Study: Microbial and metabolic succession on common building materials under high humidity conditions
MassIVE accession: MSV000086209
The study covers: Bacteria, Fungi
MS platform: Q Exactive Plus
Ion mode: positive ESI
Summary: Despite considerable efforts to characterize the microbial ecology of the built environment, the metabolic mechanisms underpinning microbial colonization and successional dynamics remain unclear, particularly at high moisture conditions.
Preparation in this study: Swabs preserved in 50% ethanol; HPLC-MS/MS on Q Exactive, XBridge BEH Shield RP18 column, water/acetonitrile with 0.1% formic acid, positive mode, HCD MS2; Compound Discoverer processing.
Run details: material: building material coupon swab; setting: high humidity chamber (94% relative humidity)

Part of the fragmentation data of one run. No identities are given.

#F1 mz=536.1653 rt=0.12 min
51.899; 4 | 54.946; 4 | 73.047; 10 | 79.992; 5
90.022; 6 | 149.045; 38 | 167.055; 10 | 239.093; 7
281.052; 30 | 299.061; 100 | 300.063; 11 | 344.975; 26
470.835; 7 | 492.754; 7 | 525.799; 7

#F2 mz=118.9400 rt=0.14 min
72.938; 12 | 78.997; 6 | 90.948; 9 | 91.054; 100

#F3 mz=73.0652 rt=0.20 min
50.635; 12 | 55.055; 18 | 60.262; 12 | 66.664; 12
73.065; 100

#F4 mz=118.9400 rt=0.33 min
72.938; 17 | 78.998; 4 | 90.948; 12 | 91.054; 100

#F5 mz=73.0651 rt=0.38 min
50.640; 7 | 53.417; 7 | 55.055; 19 | 56.050; 8
59.986; 7 | 60.264; 9 | 63.183; 8 | 69.578; 8
73.065; 100

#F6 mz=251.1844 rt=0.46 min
59.050; 28 | 98.984; 10 | 101.060; 4 | 120.057; 20
149.023; 100 | 177.054; 4 | 194.941; 11

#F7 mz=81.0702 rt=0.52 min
63.985; 4 | 67.049; 4 | 78.943; 5 | 79.055; 63
81.070; 100

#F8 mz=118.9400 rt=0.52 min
56.943; 7 | 72.938; 18 | 78.997; 6 | 90.948; 12
91.055; 100 | 102.013; 6 | 118.943; 6

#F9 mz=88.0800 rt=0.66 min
61.029; 6 | 70.066; 22 | 72.045; 18 | 88.076; 100

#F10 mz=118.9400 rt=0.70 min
72.938; 16 | 78.997; 5 | 90.948; 14 | 91.055; 100
102.013; 6 | 118.943; 6

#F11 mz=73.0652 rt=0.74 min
50.717; 4 | 50.958; 4 | 55.055; 26 | 56.050; 6
73.065; 100

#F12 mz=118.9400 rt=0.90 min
56.943; 9 | 72.938; 19 | 78.997; 7 | 90.948; 15
91.054; 100 | 102.013; 4

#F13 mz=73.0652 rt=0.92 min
55.055; 22 | 56.050; 14 | 65.652; 11 | 66.068; 9
73.065; 100

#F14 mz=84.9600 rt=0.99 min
56.965; 100 | 67.017; 4 | 67.055; 5 | 84.960; 27

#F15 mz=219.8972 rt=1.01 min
56.965; 15 | 84.960; 46 | 98.975; 5 | 103.007; 4
116.963; 6 | 118.979; 5 | 129.022; 5 | 133.017; 5
147.033; 56 | 161.012; 15 | 165.043; 12 | 173.012; 10
173.026; 4 | 173.049; 27 | 175.064; 17 | 179.001; 6
189.020; 6 | 189.043; 5 | 191.022; 5 | 191.058; 100
192.062; 10 | 193.075; 6 | 197.012; 11 | 200.973; 5
203.059; 19 | 209.069; 12

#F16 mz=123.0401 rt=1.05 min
56.965; 18 | 68.983; 30 | 70.013; 18 | 79.018; 39
86.956; 5 | 86.993; 100 | 87.994; 9 | 88.023; 15
105.003; 68 | 106.004; 6

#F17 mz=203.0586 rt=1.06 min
56.966; 11 | 84.960; 97 | 85.014; 10 | 98.976; 36
100.991; 7 | 102.970; 7 | 103.024; 14 | 116.986; 18
117.979; 12 | 119.001; 9 | 125.986; 9 | 129.039; 13
131.055; 9 | 133.017; 11 | 133.049; 7 | 140.001; 6
143.959; 8 | 143.996; 10 | 145.017; 33 | 147.049; 9
157.017; 9 | 157.049; 6 | 161.012; 32 | 163.027; 44
175.081; 100 | 176.083; 9 | 179.023; 9 | 193.091; 12

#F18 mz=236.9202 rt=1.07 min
84.960; 32 | 147.033; 18 | 165.043; 4 | 173.048; 27
191.059; 100 | 197.012; 5 | 199.941; 6 | 200.937; 11
209.069; 15 | 217.951; 24 | 218.033; 4 | 218.948; 37
219.053; 51

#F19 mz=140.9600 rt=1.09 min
55.946; 6 | 56.965; 14 | 57.071; 4 | 72.938; 6
82.014; 100 | 83.015; 6 | 84.960; 22 | 85.963; 4
86.956; 21 | 86.964; 13 | 95.086; 9 | 96.972; 5
99.935; 7 | 100.025; 94 | 100.991; 7 | 101.026; 6
112.967; 12 | 113.964; 24 | 117.946; 7 | 118.035; 10
119.002; 5

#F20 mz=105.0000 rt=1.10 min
56.966; 13 | 68.983; 88 | 69.983; 6 | 84.015; 5
86.993; 100 | 87.994; 8 | 105.004; 32

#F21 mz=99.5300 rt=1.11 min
56.966; 100 | 70.013; 18 | 79.018; 54 | 88.024; 23

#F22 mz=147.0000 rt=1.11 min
56.966; 9 | 68.983; 14 | 69.984; 7 | 70.980; 5
82.014; 24 | 83.015; 15 | 84.012; 12 | 84.960; 60
86.993; 28 | 87.956; 11 | 87.994; 15 | 88.953; 100
88.991; 8 | 92.950; 7 | 100.025; 22 | 101.025; 16
102.022; 12 | 105.003; 10 | 106.004; 7 | 106.963; 5
107.001; 6 | 110.009; 63 | 111.010; 57 | 112.006; 41
128.019; 81 | 128.951; 6 | 129.020; 91 | 130.017; 56

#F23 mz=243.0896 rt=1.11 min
56.965; 4 | 84.960; 55 | 98.976; 8 | 160.990; 4
161.012; 4 | 175.064; 30 | 179.001; 42 | 193.074; 10
197.012; 62 | 200.973; 18 | 201.974; 44 | 202.056; 4
202.970; 25 | 203.023; 4 | 203.059; 52 | 203.076; 11
215.022; 13 | 218.983; 52 | 219.984; 100 | 220.981; 80
221.069; 23 | 224.895; 4

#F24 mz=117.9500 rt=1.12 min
56.966; 17 | 58.961; 4 | 72.938; 7 | 82.014; 100
83.015; 5 | 91.055; 4 | 99.935; 8 | 100.025; 86
100.991; 7 | 101.026; 5

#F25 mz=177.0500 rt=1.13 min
112.967; 10 | 113.964; 13 | 114.972; 4 | 131.001; 8
140.961; 12 | 141.958; 5 | 149.023; 100 | 150.026; 6

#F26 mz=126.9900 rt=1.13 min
56.965; 18 | 68.983; 58 | 72.938; 7 | 81.070; 7
82.014; 100 | 84.015; 5 | 84.960; 33 | 85.963; 9
86.993; 100 | 91.023; 9 | 100.024; 94 | 100.991; 5
105.003; 42 | 105.038; 11 | 110.009; 72 | 118.035; 11
119.002; 4

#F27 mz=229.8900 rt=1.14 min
84.960; 100 | 95.086; 16 | 98.976; 16 | 115.842; 15
125.096; 14 | 171.033; 16 | 185.049; 17 | 188.955; 30
189.043; 68 | 189.079; 20 | 203.113; 35 | 206.966; 16
210.951; 26

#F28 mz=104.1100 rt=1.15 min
56.965; 8 | 60.081; 13 | 60.958; 2 | 68.983; 31
84.015; 3 | 84.960; 4 | 85.963; 2 | 86.993; 50
104.107; 100

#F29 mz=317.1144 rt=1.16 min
84.960; 30 | 158.929; 7 | 186.922; 34 | 204.933; 8
214.862; 5 | 214.917; 100 | 216.950; 14 | 228.988; 5
230.890; 22 | 230.949; 14 | 232.928; 80 | 247.123; 5
248.125; 5 | 248.899; 27 | 248.958; 7 | 250.939; 27
252.896; 8 | 265.133; 4

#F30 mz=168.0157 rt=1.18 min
84.960; 100 | 85.963; 6 | 102.971; 8 | 105.963; 8
110.009; 18 | 125.986; 5 | 128.019; 25
